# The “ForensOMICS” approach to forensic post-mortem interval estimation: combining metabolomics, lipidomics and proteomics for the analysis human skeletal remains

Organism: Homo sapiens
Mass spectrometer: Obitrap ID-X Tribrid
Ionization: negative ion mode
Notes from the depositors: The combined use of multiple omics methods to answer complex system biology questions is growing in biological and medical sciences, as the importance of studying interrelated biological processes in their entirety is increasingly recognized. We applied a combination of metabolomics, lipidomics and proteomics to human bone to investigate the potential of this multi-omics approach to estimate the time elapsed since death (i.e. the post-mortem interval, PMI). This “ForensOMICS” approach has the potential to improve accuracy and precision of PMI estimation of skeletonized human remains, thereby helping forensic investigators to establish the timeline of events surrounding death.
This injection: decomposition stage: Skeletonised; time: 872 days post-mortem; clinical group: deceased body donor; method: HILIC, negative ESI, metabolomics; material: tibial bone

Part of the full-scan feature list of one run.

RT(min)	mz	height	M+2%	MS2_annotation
1.52	445.2583	1.4e6	5
1.52	367.2424	8.4e5	38
1.52	412.1210	3.2e5	7
1.53	559.3445	4.4e5	12
1.64	362.9680	3.7e6	-
1.64	407.0521	1.4e6	32	C19H16ClO8-
1.64	695.2418	4.2e5	-
1.64	387.1126	3.1e5	-
1.65	394.9740	8.7e5	-
1.65	745.2387	5.2e5	-
1.66	412.9645	8.0e6	1
1.66	368.9748	3.0e6	-
1.68	462.9614	1.3e6	-
1.69	401.0779	1.0e6	33	C21H18ClO6-
1.71	488.1808	1.5e6	7
1.72	666.0572	9.2e6	14
1.72	417.3202	5.1e5	-
1.72	664.0627	4.3e5	-
1.72	512.9580	4.2e5	-
1.72	803.0678	3.3e5	23
1.72	476.9770	3.1e5	-
1.72	551.1763	3.1e5	-
1.75	612.1848	3.5e5	-
1.75	421.2780	3.4e5	-
1.75	462.1542	3.3e5	-	C26H24NO7-
1.77	446.1589	4.7e5	-	C26H24NO6-
1.79	421.2245	4.7e5	-
1.80	532.1957	3.6e5	-
1.80	652.2926	3.6e5	20
1.81	384.9335	4.9e5	-
1.82	681.2427	1.7e6	-
1.82	379.1543	8.6e5	6
1.82	452.9208	4.2e5	-
1.82	447.1414	3.4e5	-
1.82	520.9081	3.2e5	-
1.85	682.2460	6.6e5	-
1.91	373.0912	2.1e6	-
1.91	402.0910	3.7e5	-
1.92	400.0939	1.1e6	-	C21H19ClNO5-
1.92	393.1699	7.4e5	5
